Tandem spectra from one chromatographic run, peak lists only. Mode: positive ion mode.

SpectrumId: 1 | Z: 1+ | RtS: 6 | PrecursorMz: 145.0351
|m/z|abundance [%]|
|:---|:---|
|56.965|5|
|84.960|100|
|97.008|7|
|102.970|26|
|120.981|14|
|121.966|6|
|122.019|73|

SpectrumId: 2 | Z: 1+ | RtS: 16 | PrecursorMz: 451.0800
|m/z|abundance [%]|
|:---|:---|
|205.068|9|
|367.121|100|
|368.124|6|
|383.095|41|
|405.077|13|

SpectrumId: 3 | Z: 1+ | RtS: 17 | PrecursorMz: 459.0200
|m/z|abundance [%]|
|:---|:---|
|70.065|17|
|98.060|6|
|112.896|23|
|114.893|100|
|126.055|5|

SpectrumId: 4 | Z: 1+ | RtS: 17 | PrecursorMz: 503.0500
|m/z|abundance [%]|
|:---|:---|
|70.065|18|
|127.087|12|
|155.081|8|
|158.922|70|
|205.068|14|
|367.121|100|
|368.125|6|
|383.095|17|

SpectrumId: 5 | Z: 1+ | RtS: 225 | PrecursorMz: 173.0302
|m/z|abundance [%]|
|:---|:---|
|81.070|5|
|95.086|5|
|99.003|10|
|122.019|57|
|125.961|6|
|130.967|7|
|132.004|15|
|148.977|16|
|149.940|7|
|150.014|100|

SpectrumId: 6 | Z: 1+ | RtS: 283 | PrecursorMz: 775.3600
|m/z|abundance [%]|
|:---|:---|
|81.034|18|
|95.049|17|
|99.044|24|
|111.044|4|
|125.060|10|
|127.075|8|
|141.054|15|
|155.070|100|
|173.080|8|

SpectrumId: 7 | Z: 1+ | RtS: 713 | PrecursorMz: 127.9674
|m/z|abundance [%]|
|:---|:---|
|59.061|4|
|59.931|5|
|67.935|5|
|85.007|100|
|85.040|5|
|86.941|7|
|94.012|19|
|104.952|14|
|116.972|5|
|118.967|8|

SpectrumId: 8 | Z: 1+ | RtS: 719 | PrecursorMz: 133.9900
|m/z|abundance [%]|
|:---|:---|
|84.960|12|
|89.002|31|
|90.001|100|
|91.000|33|
|98.007|24|
|99.006|81|
|100.006|25|
|101.011|14|
|117.959|12|
|119.957|22|

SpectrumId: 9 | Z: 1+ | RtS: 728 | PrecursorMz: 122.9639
|m/z|abundance [%]|
|:---|:---|
|56.965|33|
|70.013|16|
|79.018|100|
|88.023|44|

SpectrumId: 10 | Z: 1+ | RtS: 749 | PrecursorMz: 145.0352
|m/z|abundance [%]|
|:---|:---|
|62.929|8|
|84.960|100|
|97.008|5|
|102.970|27|
|103.956|6|
|116.972|6|
|118.967|6|
|120.981|14|
|121.966|46|
|122.019|60|

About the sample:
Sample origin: Homo sapiens
Acquired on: Q Exactive
Time: 12:00 h
Extract: 80% methanol
Material: saliva
Title: SEED - Saliva Dataset
Keywords: saliva, human, SEED
Accession: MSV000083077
